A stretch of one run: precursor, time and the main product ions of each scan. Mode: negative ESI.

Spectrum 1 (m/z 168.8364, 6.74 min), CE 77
strong (>30%): 168.837
weak (<5%): 45.125 96.737 118.548

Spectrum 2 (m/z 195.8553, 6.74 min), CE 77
strong (>30%): 61.988
medium (5-30%): 172.930
weak (<5%): 47.076 139.489

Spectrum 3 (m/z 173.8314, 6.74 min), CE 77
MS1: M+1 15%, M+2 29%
strong (>30%): 40.161 41.667 54.004 56.590 61.989 173.832

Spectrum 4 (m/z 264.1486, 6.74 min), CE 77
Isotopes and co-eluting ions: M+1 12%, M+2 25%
strong (>30%): 74.850 81.020 123.405 129.008 248.438

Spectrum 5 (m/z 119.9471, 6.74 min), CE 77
strong (>30%): 61.988
medium (5-30%): 59.440 62.662 69.637

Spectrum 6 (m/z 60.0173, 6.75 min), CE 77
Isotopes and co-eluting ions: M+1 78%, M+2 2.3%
strong (>30%): 60.017
weak (<5%): 59.014

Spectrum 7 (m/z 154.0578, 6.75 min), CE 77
strong (>30%): 48.000
weak (<5%): 40.694 43.724 64.024 71.868 119.774 154.058

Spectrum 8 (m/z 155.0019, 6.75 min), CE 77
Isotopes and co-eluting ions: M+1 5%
strong (>30%): 61.284 94.999 117.645 145.831

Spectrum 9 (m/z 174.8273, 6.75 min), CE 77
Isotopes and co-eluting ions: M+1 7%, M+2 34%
strong (>30%): 174.828
medium (5-30%): 45.483

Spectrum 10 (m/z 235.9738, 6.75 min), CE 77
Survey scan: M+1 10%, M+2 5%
strong (>30%): 59.014
medium (5-30%): 65.053 74.044 183.029

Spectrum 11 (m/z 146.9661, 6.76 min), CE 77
strong (>30%): 61.988
weak (<5%): 45.993

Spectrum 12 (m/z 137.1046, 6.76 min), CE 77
strong (>30%): 137.105
medium (5-30%): 99.926
weak (<5%): 110.894

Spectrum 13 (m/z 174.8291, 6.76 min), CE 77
strong (>30%): 174.829
medium (5-30%): 44.063 54.034 112.979 149.880

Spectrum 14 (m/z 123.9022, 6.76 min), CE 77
strong (>30%): 123.902
medium (5-30%): 50.877 67.338 86.669 94.336 108.624 120.262 122.282

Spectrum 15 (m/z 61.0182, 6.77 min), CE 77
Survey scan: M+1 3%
strong (>30%): 61.018

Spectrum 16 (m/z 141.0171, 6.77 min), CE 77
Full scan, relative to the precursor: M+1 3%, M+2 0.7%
strong (>30%): 59.014

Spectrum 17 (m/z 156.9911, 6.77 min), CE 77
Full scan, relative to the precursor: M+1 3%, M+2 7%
strong (>30%): 59.014
medium (5-30%): 74.966 116.006

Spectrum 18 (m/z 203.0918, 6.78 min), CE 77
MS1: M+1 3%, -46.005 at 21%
strong (>30%): 59.014 121.089
medium (5-30%): 91.015 157.170

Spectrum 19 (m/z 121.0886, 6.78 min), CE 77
strong (>30%): 121.089
weak (<5%): 121.030 121.066 121.125

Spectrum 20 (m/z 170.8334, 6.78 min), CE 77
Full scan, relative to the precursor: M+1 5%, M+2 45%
strong (>30%): 170.834
weak (<5%): 104.080 127.137

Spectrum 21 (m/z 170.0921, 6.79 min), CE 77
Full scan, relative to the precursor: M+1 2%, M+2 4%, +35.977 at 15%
strong (>30%): 72.009 95.083 153.065 170.092

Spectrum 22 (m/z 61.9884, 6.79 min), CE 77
strong (>30%): 61.988
medium (5-30%): 45.994

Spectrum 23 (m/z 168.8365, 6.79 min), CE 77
strong (>30%): 168.837
weak (<5%): 40.590 44.128 56.428 64.223 120.527 150.017

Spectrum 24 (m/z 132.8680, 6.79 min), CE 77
strong (>30%): 132.868
weak (<5%): 61.295 62.347 73.788

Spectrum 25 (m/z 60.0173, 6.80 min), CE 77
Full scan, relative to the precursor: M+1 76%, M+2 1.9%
strong (>30%): 60.017

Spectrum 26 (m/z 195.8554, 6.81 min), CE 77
strong (>30%): 61.988
medium (5-30%): 44.368 45.993 48.310 51.455 51.663 54.717 61.270 63.558 151.513

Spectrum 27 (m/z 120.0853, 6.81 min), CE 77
strong (>30%): 61.989 120.085
medium (5-30%): 49.014

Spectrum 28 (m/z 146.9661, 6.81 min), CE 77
strong (>30%): 61.988
weak (<5%): 45.994

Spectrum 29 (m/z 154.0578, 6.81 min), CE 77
strong (>30%): 48.000
medium (5-30%): 60.299 66.725
weak (<5%): 62.263 96.608 110.159 145.174

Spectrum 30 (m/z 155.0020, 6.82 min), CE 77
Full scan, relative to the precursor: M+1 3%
strong (>30%): 122.726

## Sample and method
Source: Escherichia coli
Acquired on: Thermo Orbitrap Exploris 240
Preparation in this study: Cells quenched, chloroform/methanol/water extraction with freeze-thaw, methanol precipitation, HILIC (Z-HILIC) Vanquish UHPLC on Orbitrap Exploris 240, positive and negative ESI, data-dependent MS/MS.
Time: 4 h
Dose: 4x MIC
Strain: clinical isolate
Material: bacterial cell pellet
Data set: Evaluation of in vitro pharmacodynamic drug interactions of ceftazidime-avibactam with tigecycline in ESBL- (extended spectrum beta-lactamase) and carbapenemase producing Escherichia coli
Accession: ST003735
